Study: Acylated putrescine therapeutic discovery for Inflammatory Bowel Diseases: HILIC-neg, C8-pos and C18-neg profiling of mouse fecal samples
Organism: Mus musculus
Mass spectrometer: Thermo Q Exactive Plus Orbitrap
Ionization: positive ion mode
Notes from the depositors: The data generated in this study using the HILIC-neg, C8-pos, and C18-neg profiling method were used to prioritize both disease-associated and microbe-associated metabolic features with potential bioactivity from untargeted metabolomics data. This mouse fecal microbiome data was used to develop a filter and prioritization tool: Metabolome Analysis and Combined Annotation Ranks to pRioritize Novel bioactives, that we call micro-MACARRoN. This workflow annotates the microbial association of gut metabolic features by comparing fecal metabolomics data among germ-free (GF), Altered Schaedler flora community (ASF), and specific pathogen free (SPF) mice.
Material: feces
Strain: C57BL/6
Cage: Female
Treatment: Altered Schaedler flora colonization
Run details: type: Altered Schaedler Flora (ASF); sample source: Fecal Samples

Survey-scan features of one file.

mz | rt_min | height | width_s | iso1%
358.367 | 4.79 | 1.0e7 | 4 | 24
236.071 | 4.83 | 7.7e6 | 9 | -
352.321 | 4.86 | 1.0e7 | 5 | 24
374.303 | 4.86 | 4.5e6 | 4 | 23
496.340 | 4.86 | 6.1e7 | 4 | 26
518.321 | 4.86 | 5.2e6 | 4 | 26
324.289 | 4.87 | 6.9e6 | 4 | 20
346.271 | 4.87 | 2.8e6 | 4 | 22
420.331 | 4.92 | 4.5e6 | 5 | -
376.318 | 4.92 | 1.9e6 | 8 | -
339.250 | 4.93 | 2.7e6 | 5 | 19
299.258 | 4.96 | 2.1e6 | 4 | 21
377.266 | 4.96 | 1.6e8 | 5 | 23
739.528 | 4.96 | 5.4e6 | 4 | 54
393.239 | 4.96 | 3.9e6 | 9 | 22
317.268 | 4.96 | 3.6e6 | 3 | 23
731.542 | 4.96 | 2.1e6 | 4 | 43
430.388 | 4.96 | 1.9e6 | 3 | 29
281.247 | 4.96 | 1.6e6 | 4 | 23
355.284 | 4.96 | 1.5e8 | 3 | 23
372.310 | 4.96 | 5.5e7 | 4 | 22
263.236 | 4.96 | 5.4e7 | 3 | 20
337.273 | 4.96 | 5.0e7 | 3 | 23
245.226 | 4.96 | 1.5e7 | 3 | 20
386.326 | 4.96 | 9.0e6 | 5 | 24
734.573 | 4.96 | 6.1e6 | 3 | 49
336.326 | 4.96 | 5.4e6 | 6 | 24
398.306 | 4.96 | 4.9e6 | 5 | 28
412.322 | 4.96 | 2.6e6 | 5 | 24
738.531 | 4.96 | 1.5e6 | 3 | -
733.576 | 4.96 | 1.5e6 | 3 | -
397.310 | 4.96 | 1.4e6 | 5 | -
775.599 | 4.97 | 1.4e6 | 4 | 48
394.352 | 4.99 | 1.5e6 | 10 | 26
379.284 | 4.99 | 1.4e6 | 3 | 27
401.266 | 4.99 | 2.3e6 | 4 | 31
438.378 | 4.99 | 2.0e6 | 11 | -
300.289 | 5.03 | 1.5e6 | 5 | 19
522.355 | 5.04 | 2.0e7 | 4 | 29
482.405 | 5.05 | 1.6e6 | 10 | 35
544.337 | 5.05 | 1.7e6 | 4 | 31
296.258 | 5.06 | 5.1e6 | 3 | 18
256.263 | 5.08 | 4.4e7 | 5 | 17
278.245 | 5.08 | 5.6e6 | 5 | 17
236.071 | 5.09 | 6.6e6 | 9 | 11
510.355 | 5.15 | 5.1e7 | 4 | 28
532.337 | 5.15 | 4.0e6 | 3 | 30
566.348 | 5.15 | 3.4e6 | 5 | 35
471.344 | 5.15 | 2.8e6 | 4 | 32
480.344 | 5.18 | 2.8e6 | 3 | 28
388.322 | 5.19 | 4.2e6 | 3 | 27
727.599 | 5.19 | 1.7e6 | 6 | 56
362.326 | 5.20 | 8.0e6 | 11 | -
373.310 | 5.20 | 2.3e6 | 4 | -
331.301 | 5.21 | 3.7e6 | 2 | -
686.573 | 5.21 | 3.9e7 | 7 | 43
438.297 | 5.21 | 3.8e6 | 4 | 25
651.535 | 5.21 | 1.4e6 | 6 | -
713.510 | 5.22 | 6.1e6 | 6 | 35
326.306 | 5.22 | 2.5e6 | 4 | -
357.280 | 5.22 | 1.6e6 | 9 | -
712.513 | 5.23 | 1.5e6 | 6 | -
376.318 | 5.23 | 1.7e6 | 3 | -
353.266 | 5.24 | 3.6e8 | 6 | 20
683.542 | 5.24 | 1.5e8 | 6 | 40
691.528 | 5.24 | 3.1e7 | 4 | 41
515.396 | 5.24 | 1.0e7 | 2 | 59
690.531 | 5.24 | 6.9e6 | 5 | -
680.534 | 5.24 | 6.5e6 | 2 | 88
369.239 | 5.24 | 6.5e6 | 8 | -
336.325 | 5.24 | 2.4e6 | 5 | -
331.284 | 5.24 | 2.3e9 | 5 | 20
313.273 | 5.24 | 1.3e9 | 5 | 21
348.310 | 5.24 | 6.2e8 | 5 | 21
239.237 | 5.24 | 8.7e7 | 5 | 16
257.247 | 5.24 | 3.4e7 | 5 | 18
221.226 | 5.24 | 1.2e7 | 4 | 15
271.263 | 5.24 | 9.4e6 | 5 | 24
354.337 | 5.24 | 4.1e6 | 5 | -
654.331 | 5.24 | 3.6e6 | 4 | 36
526.314 | 5.24 | 2.5e6 | 3 | 32
637.305 | 5.24 | 1.6e6 | 4 | -
1037.770 | 5.24 | 1.4e6 | 2 | 49
746.517 | 5.25 | 2.2e6 | 6 | -
370.243 | 5.25 | 1.8e6 | 7 | -
759.529 | 5.26 | 1.7e6 | 5 | -
355.339 | 5.26 | 1.5e6 | 5 | -
745.513 | 5.26 | 5.7e6 | 6 | -
353.243 | 5.26 | 2.1e6 | 7 | -
282.278 | 5.27 | 1.4e6 | 6 | -
685.577 | 5.28 | 9.3e6 | 7 | -
415.237 | 5.28 | 2.5e6 | 9 | 23
374.307 | 5.29 | 7.5e6 | 6 | 26
363.329 | 5.29 | 1.8e6 | 11 | -
712.589 | 5.32 | 8.4e6 | 3 | 39
711.592 | 5.32 | 1.9e6 | 3 | -
716.548 | 5.32 | 1.4e6 | 5 | -
247.242 | 5.33 | 2.3e6 | 4 | 22
265.252 | 5.33 | 1.4e7 | 4 | 21
709.558 | 5.33 | 1.2e7 | 3 | 40
